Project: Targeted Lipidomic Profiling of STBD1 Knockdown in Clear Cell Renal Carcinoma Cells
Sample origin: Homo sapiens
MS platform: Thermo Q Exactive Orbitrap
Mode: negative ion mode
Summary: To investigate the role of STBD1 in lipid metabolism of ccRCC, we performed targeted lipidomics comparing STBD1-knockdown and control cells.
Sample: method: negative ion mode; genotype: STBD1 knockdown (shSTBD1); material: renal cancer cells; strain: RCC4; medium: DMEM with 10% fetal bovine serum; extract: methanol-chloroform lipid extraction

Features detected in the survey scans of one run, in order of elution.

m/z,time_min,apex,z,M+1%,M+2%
1116.6533,11.53,3.5e4,-,-,-
1481.1125,11.53,3.4e4,-,-,-
848.5152,11.53,3.2e4,-,-,-
1204.4737,11.53,3.1e4,-,-,-
987.4749,11.53,2.9e4,-,-,-
1058.4691,11.53,2.8e4,-,-,-
910.5273,11.53,2.7e4,-,-,-
828.4878,11.53,2.6e4,-,-,-
758.6057,11.53,2.4e4,-,-,-
248.7739,11.53,2.3e4,-,-,-
1126.4570,11.53,2.3e4,-,-,-
871.6631,11.53,2.3e4,-,-,-
249.1744,11.53,2.2e4,-,-,-
377.2731,11.53,2.1e4,-,-,-
1060.4678,11.53,2.0e4,-,-,-
944.7046,11.56,1.5e5,1,48,-
1126.6848,11.56,9.6e4,-,-,-
994.4929,11.56,5.4e4,1,53,-
1048.6687,11.56,5.0e4,-,-,-
474.2862,11.56,4.8e4,-,-,-
810.6012,11.56,2.8e4,1,47,-
228.1602,11.56,2.1e4,-,-,-
487.3222,11.56,1.9e4,-,-,-
1365.9753,11.56,1.8e4,-,-,-
227.1650,11.56,1.6e4,-,-,-
257.1395,11.56,1.5e4,-,-,-
680.5774,11.58,1.8e4,-,-,-
1248.7815,11.61,1.2e5,1,65,-
772.5481,11.61,1.1e5,1,33,-
656.5164,11.61,1.0e5,-,-,-
1170.7655,11.61,7.1e4,1,78,-
647.4853,11.61,5.2e4,1,35,-
840.5354,11.61,4.6e4,1,60,-
1316.7682,11.61,3.7e4,-,-,-
674.5030,11.61,3.2e4,-,-,-
908.5233,11.61,3.1e4,-,-,-
872.5666,11.61,2.0e4,-,-,-
275.8798,11.61,2.0e4,-,-,-
909.6439,11.61,2.0e4,-,-,-
271.1553,11.61,1.4e4,-,-,-
915.6350,11.64,8.6e4,1,57,41
1129.6255,11.64,8.4e4,1,53,-
797.6543,11.64,7.5e4,1,68,16
983.6221,11.64,6.7e4,-,-,-
822.5653,11.64,6.3e4,1,48,-
1051.6094,11.64,4.4e4,1,60,40
1197.6133,11.64,3.3e4,-,-,-
248.9860,11.64,3.2e4,-,-,-
326.2209,11.64,3.1e4,-,-,-
1055.6218,11.64,2.8e4,-,-,-
824.5778,11.64,2.6e4,-,-,-
1265.6002,11.64,2.6e4,1,44,-
987.6340,11.64,2.4e4,-,-,-
1042.7414,11.64,1.9e4,-,-,-
971.6541,11.64,1.8e4,-,-,-
1187.5836,11.64,1.8e4,-,-,-
233.9305,11.64,1.6e4,-,-,-
1154.7782,11.66,1.4e5,1,75,31
847.6477,11.66,1.2e5,1,65,36
1061.6383,11.66,1.1e5,1,60,28
756.5905,11.66,1.0e5,1,40,-
870.6234,11.66,5.3e4,1,60,80
1222.7657,11.66,4.0e4,-,-,-
890.5518,11.66,2.6e4,-,-,-
996.5080,11.66,2.2e4,-,-,-
335.8914,11.66,2.1e4,-,-,-
1123.6085,11.66,2.1e4,-,-,-
289.8859,11.66,1.8e4,-,-,-
299.9610,11.66,1.7e4,-,-,-
844.6077,11.69,1.3e5,1,57,38
934.5378,11.69,1.0e5,1,49,21
682.5320,11.69,9.6e4,-,-,-
788.5385,11.69,6.8e4,1,49,37
1002.5228,11.69,5.6e4,1,54,-
673.5006,11.69,5.1e4,-,-,-
1035.6222,11.69,4.3e4,1,45,-
856.5233,11.69,3.8e4,1,43,-
889.6200,11.69,3.2e4,-,-,-
1119.5969,11.69,2.9e4,-,-,-
992.4893,11.69,2.8e4,-,-,-
279.8568,11.69,2.6e4,-,-,-
815.5543,11.69,1.9e4,-,-,-
860.5325,11.69,1.8e4,-,-,-
231.9175,11.69,1.7e4,-,-,-
1191.5953,11.69,1.7e4,-,-,-
957.6060,11.69,1.6e4,-,-,-
1138.5009,11.69,1.6e4,-,-,-
283.2284,11.69,1.5e4,-,-,-
802.5625,11.69,1.4e4,-,-,-
967.6354,11.72,6.8e4,-,-,-
902.6082,11.72,4.8e4,1,59,-
1070.5119,11.72,3.8e4,1,39,-
924.5097,11.72,2.9e4,-,-,-
970.5962,11.72,2.8e4,-,-,-
675.4984,11.72,2.2e4,-,-,-
1038.5853,11.72,2.0e4,-,-,-
928.5210,11.72,1.9e4,-,-,-
325.8625,11.72,1.9e4,-,-,-
285.9087,11.72,1.7e4,-,-,-
1171.5978,11.72,1.5e4,-,-,-
822.6362,11.72,1.3e4,-,-,-
1192.7952,11.74,5.6e4,1,56,-
626.5734,11.74,5.1e4,-,-,-
1064.6019,11.74,3.7e4,1,46,-
616.5453,11.74,2.5e4,-,-,-
716.5610,11.74,2.2e4,-,-,-
1103.6098,11.74,1.8e4,-,-,-
928.6274,11.77,1.1e5,1,52,18
996.6143,11.77,5.7e4,-,-,-
708.5479,11.77,4.4e4,-,-,-
850.6105,11.77,2.5e4,1,58,-
918.5978,11.77,2.1e4,-,-,-
883.6923,11.77,2.0e4,-,-,-
1129.7488,11.77,1.7e4,1,81,-
823.7666,11.77,1.4e4,-,-,-
205.8395,11.77,1.3e4,-,-,-
769.6238,11.80,1.3e5,1,47,-
1166.7789,11.80,1.1e5,1,69,-
954.6432,11.80,6.0e4,1,58,43
910.6596,11.80,4.1e4,1,52,-
936.6704,11.80,2.3e4,1,53,-
265.8511,11.80,2.0e4,-,-,-
502.1384,11.80,1.7e4,-,-,-
257.8195,11.80,1.6e4,-,-,-
315.8337,11.80,1.5e4,-,-,-
726.5404,11.80,1.4e4,-,-,-
499.3648,11.80,1.3e4,-,-,-
1090.6202,11.82,1.9e4,-,-,-
877.6296,11.82,1.3e4,-,-,-
962.6862,11.82,1.3e4,-,-,-
997.6186,11.85,3.1e4,-,-,-
1022.6328,11.85,3.0e4,1,71,-
806.6303,11.85,2.8e4,-,-,-
1008.7130,11.88,1.2e5,1,66,-
678.6054,11.88,1.1e5,1,42,-
726.6254,11.88,8.8e4,1,40,-
1494.9413,11.88,8.3e4,-,-,-
698.5106,11.88,5.8e4,-,-,-
668.5768,11.88,5.0e4,-,-,-
743.6106,11.88,3.3e4,-,-,-
863.6486,11.88,2.0e4,-,-,-
778.5663,11.91,1.5e5,1,50,-
672.4947,11.91,5.2e4,-,-,-
733.5807,11.91,5.1e4,-,-,-
853.6713,11.93,1.3e5,-,-,-
980.6176,11.93,1.2e5,1,63,38
746.5704,11.93,1.1e5,1,54,-
1060.7130,11.93,1.1e5,-,-,-
953.5900,11.93,1.0e5,1,82,-
1021.5785,11.93,8.9e4,1,65,-
1058.6346,11.93,8.5e4,1,71,-
706.5607,11.93,7.5e4,1,54,-
939.6480,11.93,6.4e4,1,68,-
943.5607,11.93,6.1e4,1,67,-
984.6280,11.93,5.7e4,1,77,-
898.6976,11.93,5.1e4,-,-,-
938.6334,11.93,4.1e4,-,-,-
904.6056,11.93,3.5e4,-,-,-
254.9266,11.93,2.6e4,-,-,-
879.6739,11.93,2.3e4,-,-,-
864.6485,11.93,2.2e4,-,-,-
493.2424,11.93,2.2e4,-,-,-
971.6010,11.93,2.1e4,-,-,-
229.1807,11.93,2.0e4,-,-,-
491.3598,11.93,1.9e4,-,-,-
933.5312,11.96,5.0e4,-,-,-
572.8531,11.96,3.5e4,-,-,-
453.9264,11.96,3.4e4,-,-,-
402.8854,11.96,3.3e4,-,-,-
814.5578,11.96,3.1e4,-,-,-
215.0922,11.96,2.8e4,-,-,-
508.8767,11.96,2.7e4,-,-,-
213.1494,11.96,2.6e4,-,-,-
299.2231,11.96,2.3e4,-,-,-
309.2075,11.96,1.8e4,-,-,-
255.1239,11.96,1.8e4,-,-,-
666.5102,11.96,1.6e4,-,-,-
867.6675,11.99,1.4e5,-,-,-
934.5781,11.99,9.0e4,1,51,-
927.5756,11.99,6.5e4,-,-,-
912.6715,11.99,6.3e4,1,59,-
976.5492,11.99,5.1e4,1,65,-
1383.8751,11.99,5.0e4,-,-,-
1002.5650,11.99,4.9e4,1,50,-
995.5602,11.99,4.7e4,-,-,-
1032.6184,11.99,4.4e4,-,-,-
1044.5376,11.99,3.3e4,-,-,-
239.1288,11.99,2.6e4,-,-,-
241.1445,11.99,2.5e4,-,-,-
304.9143,11.99,2.5e4,-,-,-
203.9407,11.99,2.5e4,-,-,-
858.6259,11.99,2.1e4,-,-,-
440.8899,11.99,2.0e4,-,-,-
1465.9685,11.99,1.9e4,-,-,-
742.5765,12.01,1.0e5,1,47,-
1030.7413,12.01,1.0e5,-,-,-
848.6172,12.01,8.1e4,1,67,-
644.5994,12.01,6.8e4,-,-,-
729.6143,12.01,4.4e4,-,-,-
696.6164,12.01,3.9e4,-,-,-
830.5463,12.01,3.1e4,-,-,-
724.5256,12.04,1.6e5,1,56,105
880.6901,12.04,1.0e5,1,49,-
780.5938,12.04,9.0e4,1,47,-
908.5613,12.04,8.2e4,1,57,-
870.6624,12.04,5.4e4,-,-,-
856.5623,12.04,2.8e4,-,-,-
1070.5532,12.04,2.5e4,-,-,-
810.5634,12.04,2.4e4,-,-,-
948.6703,12.04,2.2e4,-,-,-
779.4932,12.04,2.1e4,-,-,-
341.2701,12.04,1.8e4,-,-,-
778.5663,12.07,1.4e5,-,-,-
822.6024,12.07,1.3e5,1,51,-
995.6637,12.07,7.6e4,1,66,-
732.5774,12.07,6.0e4,-,-,-
698.5102,12.07,5.6e4,-,-,-
700.5061,12.07,5.5e4,-,-,-
1063.6515,12.07,4.4e4,1,65,-
1131.6389,12.07,3.5e4,-,-,-
917.6504,12.07,2.9e4,-,-,-
799.6694,12.07,2.2e4,-,-,-
831.5969,12.07,1.9e4,-,-,-
253.1446,12.07,1.8e4,-,-,-
872.5647,12.07,1.4e4,-,-,-
335.8914,12.07,1.4e4,-,-,-
824.6184,12.10,8.6e4,1,56,15
1072.7135,12.10,6.6e4,1,59,-
806.6125,12.10,5.1e4,-,-,-
994.6989,12.10,3.4e4,-,-,-
1036.7521,12.10,3.0e4,-,-,-
1053.6229,12.10,2.1e4,-,-,-
265.8512,12.10,1.9e4,-,-,-
1199.6284,12.10,1.8e4,-,-,-
443.8660,12.10,1.7e4,-,-,-
511.8535,12.10,1.4e4,-,-,-
1121.6130,12.10,1.3e4,-,-,-
990.6483,12.12,6.5e4,-,-,-
901.6647,12.12,5.0e4,1,60,-
230.9557,12.12,1.2e4,-,-,-
888.5937,12.15,3.4e4,-,-,-
947.6603,12.15,2.6e4,-,-,-
325.8627,12.15,1.7e4,-,-,-
605.8891,12.15,1.7e4,-,-,-
257.8195,12.15,1.6e4,-,-,-
248.9655,12.15,1.5e4,-,-,-
275.8799,12.15,1.4e4,-,-,-
239.1652,12.15,1.3e4,-,-,-
744.5910,12.18,3.5e4,1,42,-
939.6875,12.18,1.3e4,-,-,-
1221.8215,12.21,7.7e4,1,60,-
782.6100,12.21,2.7e4,-,-,-
771.6403,12.21,2.6e4,-,-,-
872.6996,12.21,1.6e4,-,-,-
255.8224,12.21,1.4e4,-,-,-
1206.8108,12.23,9.0e4,-,-,-
697.5452,12.23,1.9e4,-,-,-
205.8396,12.23,1.4e4,-,-,-
365.8883,12.23,1.4e4,-,-,-
207.8365,12.23,1.3e4,-,-,-
683.5958,12.29,9.0e4,1,52,-
780.5836,12.29,7.8e4,1,56,-
700.5284,12.29,3.0e4,-,-,-
716.6212,12.29,2.8e4,-,-,-
808.6257,12.29,2.5e4,-,-,-
213.0150,12.29,2.1e4,-,-,-
243.1238,12.29,2.0e4,-,-,-
391.8973,12.29,1.6e4,-,-,-
233.9306,12.29,1.3e4,-,-,-
1238.7523,12.32,1.6e5,1,49,43
1134.7891,12.32,1.5e5,1,46,-
890.6091,12.32,1.3e5,1,56,-
754.5668,12.32,1.1e5,1,58,-
1384.7580,12.32,1.0e5,1,76,-
845.6803,12.32,9.6e4,-,-,-
933.6919,12.32,6.3e4,1,66,-
1197.7852,12.32,5.5e4,1,57,-
1374.7280,12.32,5.0e4,-,-,-
1060.6504,12.32,4.9e4,-,-,-
982.6337,12.32,4.7e4,1,69,-
1452.7461,12.32,4.4e4,1,77,-
1307.7455,12.32,3.9e4,-,-,-
955.6062,12.32,3.7e4,-,-,-
222.8780,12.32,2.6e4,-,-,-
1332.7394,12.32,2.5e4,-,-,-
487.3224,12.32,2.4e4,-,-,-
986.6437,12.32,1.8e4,-,-,-
213.0768,12.32,1.8e4,-,-,-
373.2237,12.32,1.7e4,-,-,-
271.1554,12.32,1.7e4,-,-,-
900.7135,12.32,1.7e4,-,-,-
387.2394,12.32,1.7e4,-,-,-
332.9226,12.32,1.7e4,-,-,-
1265.9818,12.32,1.6e4,-,-,-
474.3103,12.32,1.6e4,-,-,-
214.1447,12.32,1.5e4,-,-,-
764.5816,12.32,1.5e4,-,-,-
458.8674,12.32,1.4e4,-,-,-
637.5896,12.34,3.3e4,-,-,-
267.1970,12.34,2.4e4,-,-,-
322.9144,12.34,1.8e4,-,-,-
1365.9760,12.34,1.8e4,-,-,-
512.1672,12.34,1.3e4,-,-,-
866.5925,12.37,1.3e5,1,45,-
888.6315,12.37,1.2e5,1,40,-
864.5943,12.37,9.5e4,1,62,-
784.6676,12.37,8.5e4,-,-,-
956.6155,12.37,4.6e4,-,-,-
576.8647,12.37,1.7e4,-,-,-
378.1539,12.37,1.3e4,-,-,-
435.8944,12.37,1.3e4,-,-,-
281.2126,12.37,1.3e4,-,-,-
700.6026,12.40,1.4e5,1,48,36
692.6209,12.40,1.4e5,1,48,12
682.5927,12.40,9.9e4,-,-,-
727.6215,12.40,7.1e4,-,-,-
806.5981,12.40,4.9e4,1,48,-
709.6113,12.40,4.0e4,-,-,-
726.5426,12.40,2.0e4,-,-,-
757.6289,12.40,1.6e4,-,-,-
626.7995,12.40,1.5e4,-,-,-
595.8599,12.40,1.5e4,-,-,-
685.5929,12.40,1.3e4,-,-,-
792.5826,12.42,1.6e5,1,57,-
714.5238,12.42,7.2e4,1,48,-
848.6185,12.42,5.5e4,1,59,-
674.5874,12.42,3.3e4,-,-,-
740.6422,12.42,3.0e4,-,-,-
730.6136,12.42,2.9e4,-,-,-
315.8338,12.42,1.8e4,-,-,-
936.6772,12.45,9.4e4,1,51,-
712.5260,12.45,8.4e4,-,-,-
885.6797,12.45,4.6e4,-,-,-
861.6673,12.45,3.7e4,-,-,-
1006.7414,12.45,3.5e4,-,-,-
502.8502,12.45,2.7e4,-,-,-
298.8877,12.45,2.5e4,-,-,-
882.7050,12.45,2.4e4,-,-,-
716.8424,12.45,1.5e4,-,-,-
594.8415,12.45,1.5e4,-,-,-
205.8395,12.45,1.5e4,-,-,-
902.6070,12.45,1.5e4,-,-,-
854.8316,12.45,1.4e4,-,-,-
298.2472,12.45,1.3e4,-,-,-
207.8366,12.45,1.3e4,-,-,-
652.5898,12.48,1.4e5,1,44,-
704.8158,12.48,2.0e4,-,-,-
575.8639,12.48,1.5e4,-,-,-
255.8223,12.48,1.5e4,-,-,-
673.8759,12.48,1.4e4,-,-,-
562.8243,12.48,1.2e4,-,-,-
642.5609,12.50,1.0e5,1,52,41
812.6186,12.50,6.1e4,1,46,-
640.8410,12.50,2.7e4,-,-,-
766.5664,12.50,2.5e4,-,-,-
859.6610,12.53,1.5e5,1,55,-
864.6718,12.53,1.4e5,1,61,43
956.6517,12.53,7.8e4,1,72,37
942.6865,12.53,7.2e4,-,-,-
978.6485,12.53,7.2e4,-,-,-
1112.7451,12.53,6.1e4,1,62,-
878.5935,12.53,5.3e4,1,47,-
900.6331,12.53,4.4e4,-,-,-
876.5934,12.53,4.0e4,-,-,-
796.6673,12.53,3.8e4,-,-,-
1034.7282,12.53,3.2e4,-,-,-
667.5352,12.53,2.4e4,-,-,-
648.8545,12.53,2.4e4,-,-,-
434.8627,12.53,2.1e4,-,-,-
882.5372,12.53,1.6e4,-,-,-
772.8029,12.53,1.5e4,-,-,-
1465.9690,12.53,1.2e4,-,-,-
824.5801,12.56,1.2e5,1,51,-
892.5672,12.56,6.0e4,1,50,-
704.6223,12.56,5.4e4,1,46,-
694.5919,12.56,5.2e4,-,-,-
786.6029,12.56,4.1e4,1,52,-
730.5763,12.56,3.9e4,1,51,-
960.5535,12.56,3.2e4,1,55,-
814.5518,12.56,2.6e4,1,54,-
721.6114,12.56,2.4e4,-,-,-
1096.5277,12.56,1.3e4,-,-,-
313.2025,12.56,1.2e4,-,-,-
947.7723,12.59,4.3e4,-,-,-
850.7849,12.59,3.9e4,-,-,-
714.6257,12.59,3.6e4,-,-,-
1280.6642,12.59,3.3e4,1,83,-
227.0924,12.59,2.3e4,-,-,-
1028.5418,12.59,2.0e4,1,46,-
802.6133,12.59,1.9e4,-,-,-
1093.6885,12.59,1.6e4,-,-,-
512.1669,12.59,1.6e4,-,-,-
297.2075,12.59,1.3e4,-,-,-
1035.7317,12.61,1.6e5,1,64,-
1222.7035,12.61,1.5e5,1,69,27
668.5765,12.61,1.1e5,-,-,-
1144.6889,12.61,9.8e4,1,66,61
1290.6912,12.61,8.1e4,1,65,-
1132.7181,12.61,6.6e4,1,106,-
1212.6764,12.61,6.3e4,1,39,51
